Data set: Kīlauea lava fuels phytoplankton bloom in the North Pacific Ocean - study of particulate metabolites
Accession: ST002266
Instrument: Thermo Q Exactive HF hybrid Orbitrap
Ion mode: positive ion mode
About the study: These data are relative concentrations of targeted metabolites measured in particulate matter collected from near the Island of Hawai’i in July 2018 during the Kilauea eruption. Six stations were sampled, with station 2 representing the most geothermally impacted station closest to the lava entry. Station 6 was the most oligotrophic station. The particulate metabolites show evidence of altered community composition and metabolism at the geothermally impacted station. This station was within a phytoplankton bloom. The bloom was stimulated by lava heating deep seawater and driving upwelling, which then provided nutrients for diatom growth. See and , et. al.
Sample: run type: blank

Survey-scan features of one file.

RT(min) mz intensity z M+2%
0.93 331.1977 7.8e4 - -
0.93 185.1004 6.1e4 - -
0.93 185.0420 4.3e4 - -
0.94 175.0966 4.0e5 - -
0.94 256.1756 3.0e5 - -
0.94 215.0896 3.0e5 - -
0.94 110.5220 1.7e5 - -
0.94 216.0950 1.7e5 - -
0.94 228.1442 1.3e5 - -
0.94 167.0898 9.2e4 - -
0.94 193.1073 8.1e4 - -
0.94 132.1385 5.4e4 - -
0.94 238.1650 5.2e4 - -
0.94 141.9831 4.7e4 - -
0.94 125.9612 3.3e4 - -
0.94 154.9670 3.2e4 - -
0.94 292.1424 1.6e5 - -
0.94 98.0605 9.7e4 - -
0.94 294.1394 6.7e4 - -
0.94 133.9270 5.0e4 - -
0.94 323.0912 3.7e4 - -
0.94 100.0333 3.5e4 - -
0.95 182.0330 9.2e4 - -
0.95 146.1176 8.8e4 - -
0.95 185.1172 7.7e4 - -
0.95 221.1398 4.8e4 - -
0.95 93.0374 4.2e4 - -
0.95 222.9197 3.9e4 - -
0.95 251.9499 3.5e4 - -
0.95 174.9535 3.1e5 - -
0.95 234.9471 1.4e5 - -
0.95 293.1208 9.3e4 - -
0.95 141.9829 5.8e4 - -
0.95 189.1235 5.5e4 - -
0.95 200.9911 4.3e4 - -
0.95 371.8651 3.6e4 - -
0.96 167.1067 1.4e5 - -
0.96 143.0816 7.5e4 - -
0.96 173.9162 4.3e4 - -
0.96 176.0918 3.7e4 - -
0.96 197.1223 2.3e5 - -
0.96 148.0726 9.7e4 - -
0.96 214.0639 6.5e4 - -
0.96 111.1172 4.1e4 - -
0.97 188.5635 8.8e4 - -
0.97 213.1849 6.4e4 - -
0.97 180.1020 5.5e4 - -
0.97 155.1431 4.4e4 - -
0.97 235.1289 3.7e4 - -
0.97 136.0758 3.5e5 - -
0.97 165.0547 2.1e5 - -
0.97 123.0442 1.8e5 - -
0.97 185.1537 1.3e5 - -
0.97 137.0598 1.0e5 - -
0.97 192.1231 8.6e4 - -
0.97 181.1224 8.5e4 - -
0.97 275.1214 7.5e4 - -
0.97 147.0441 7.0e4 - -
0.97 235.9068 5.7e4 - -
0.97 161.0142 5.1e4 - -
0.97 94.5473 4.2e4 - -
0.98 229.1548 5.5e5 1 -
0.98 216.0963 1.6e5 - -
0.98 185.1649 1.5e5 - -
0.98 173.1285 1.3e5 - -
0.98 170.0270 1.1e5 - -
0.98 292.9422 9.4e4 - -
0.98 156.1384 7.6e4 - -
0.98 119.0494 6.7e4 - -
0.98 298.0421 4.7e4 - -
0.98 188.0918 3.7e4 - -
0.98 144.1020 3.3e4 - -
0.99 124.0759 1.2e5 - -
0.99 164.0706 6.8e4 - -
0.99 200.9907 4.4e4 - -
0.99 139.0391 4.1e4 - -
0.99 173.0808 3.3e4 - -
0.99 126.9898 1.2e5 - -
0.99 348.9329 4.3e4 - -
0.99 214.9006 4.2e4 - -
1.00 241.1547 3.0e5 1 -
1.00 142.0864 1.4e5 - -
1.00 133.0649 3.5e4 - -
1.00 163.1482 3.2e4 - -
1.00 128.9509 6.3e5 - -
1.00 218.1386 6.1e4 - -
1.00 354.0333 5.7e4 - -
1.00 200.0076 3.7e4 - -
1.00 115.0393 3.6e4 - -
1.01 99.0142 1.1e5 - -
1.01 195.1209 7.9e4 - -
1.01 164.0918 7.4e4 - -
1.01 186.1125 6.8e4 - -
1.01 186.0738 6.2e4 - -
1.01 197.1174 5.8e4 - -
1.01 193.9737 5.3e4 - -
1.01 191.9561 4.6e4 - -
1.01 166.0646 3.8e4 - -
1.01 319.8795 3.2e4 - -
1.01 100.1126 3.7e5 - -
